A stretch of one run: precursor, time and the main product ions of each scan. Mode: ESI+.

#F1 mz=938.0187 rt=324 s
136.0760	25
169.1336	100
197.1286	54
211.1432	14
231.1705	37
233.1279	30
261.1242	17
441.3073	15
613.8040	16
649.3297	31
722.8597	24
779.4002	15
779.8993	14
835.9376	19

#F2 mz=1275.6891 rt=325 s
227.1019	35
326.1715	36
455.2668	18
475.2225	100
476.2259	28
477.2264	14
583.3234	69
584.3242	21
635.8530	15
638.3501	27
1032.6135	31
1033.6075	15
1057.5366	39
1058.5405	22

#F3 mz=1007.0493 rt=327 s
201.1226	30
227.1022	59
249.1246	24
300.1918	56
326.1718	46
340.1615	44
453.2458	29
455.2661	29
475.2224	100
476.2246	23
583.3234	88
584.3276	31
638.3512	34
933.5410	22

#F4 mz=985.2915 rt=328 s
213.1588	25
226.1180	31
227.1017	65
249.1242	27
326.1716	58
340.1613	62
453.2442	38
455.2654	25
475.2227	100
583.3232	88
584.3311	30
620.3447	27
638.3516	31
809.4219	24

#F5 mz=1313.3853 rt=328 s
227.1029	27
326.1723	28
455.2656	13
475.2228	100
476.2260	24
583.3259	59
584.3282	20
620.3437	13
638.3505	23
925.0085	13
984.5557	12
1032.6108	24
1057.5394	41
1058.5439	27

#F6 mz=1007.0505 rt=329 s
201.1218	34
227.1018	80
249.1243	35
300.1921	60
326.1725	54
340.1623	58
453.2465	39
455.2657	32
463.2547	25
475.2226	100
476.2251	26
583.3218	81
584.3261	35
638.3505	31

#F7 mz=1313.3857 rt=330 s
227.1027	52
326.1704	40
340.1621	17
455.2688	20
457.2651	22
475.2241	100
476.2269	17
583.3232	65
584.3290	25
638.3510	28
984.5588	20
1032.6034	26
1057.5398	37
1058.5437	22

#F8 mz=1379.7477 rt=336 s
227.1019	24
326.1706	19
411.2257	51
475.2228	100
476.2251	23
574.2866	59
575.2911	22
583.3264	59
584.3273	21
609.3395	25
638.3493	20
1032.6128	23
1057.5380	65
1058.5393	42

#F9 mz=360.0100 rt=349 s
186.2227	9
358.3691	100

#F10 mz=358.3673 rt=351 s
186.2181	6
358.3701	100

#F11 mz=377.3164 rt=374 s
331.0056	5
359.3081	8
361.3242	4
377.3175	100

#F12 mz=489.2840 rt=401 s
211.0949	3
251.0876	7
269.0995	75
270.1039	8
271.1170	4
419.1755	3
487.2663	9
489.2822	100

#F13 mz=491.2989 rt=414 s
184.0736	2
213.1129	2
253.1055	4
269.0999	9
271.1158	45
272.1192	7
489.2849	20
491.3000	100

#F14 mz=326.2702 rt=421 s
100.0754	100
118.0855	5
167.0869	21
179.0836	8
195.0809	25
196.0784	6
223.0759	35
237.1178	10
247.1209	6
251.0756	6
255.1272	26
273.1386	63
279.1642	6
311.1883	6

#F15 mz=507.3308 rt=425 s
353.2004	7
505.3167	4
507.3297	100

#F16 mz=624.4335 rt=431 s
477.9897	4
540.0064	11
622.0295	100

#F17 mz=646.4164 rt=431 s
333.1806	2
476.3131	3
501.3356	2
547.3498	23
548.3519	4
646.4164	100

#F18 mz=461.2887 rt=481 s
120.0847	6
239.0883	4
257.0988	77
258.0985	8
461.2865	100

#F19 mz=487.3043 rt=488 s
283.1148	45
284.1185	10
341.1787	11
485.2933	9
487.3099	100

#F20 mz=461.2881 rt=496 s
257.0992	100
258.0999	11
461.2868	27

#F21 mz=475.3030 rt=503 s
251.0476	22
253.1025	4
269.0972	6
271.1161	78
272.1180	8
273.1211	4
307.1090	26
308.1149	5
363.1750	24
364.1779	6
412.2780	3
475.3044	100

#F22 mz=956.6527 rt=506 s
487.3026	1
956.6544	100

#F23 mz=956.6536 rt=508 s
487.3162	1
956.6549	100

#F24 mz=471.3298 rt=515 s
271.1171	6
337.2021	7
413.3279	8
471.3321	100

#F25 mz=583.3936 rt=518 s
558.0143	11
583.3943	100

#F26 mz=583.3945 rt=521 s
558.0175	16
581.2824	6
583.3915	100

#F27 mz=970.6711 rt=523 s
967.6171	3
968.6321	3
970.6693	100

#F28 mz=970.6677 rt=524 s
967.6274	14
968.6267	8
970.6695	100

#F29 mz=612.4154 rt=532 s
414.3019	4
612.4125	100

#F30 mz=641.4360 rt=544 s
171.0149	4
641.4363	100

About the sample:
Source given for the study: food fermentation metagenome
Mass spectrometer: maXis
Preparation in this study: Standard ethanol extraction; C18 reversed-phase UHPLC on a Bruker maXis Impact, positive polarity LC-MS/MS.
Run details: extract: ethanol; material: washed cheese; food category: Cheese_cow_semi_hard_or_soft; method: C18 RP-UHPLC, positive, maXis Impact
Project: GFOP - Food - Plate7 cheese
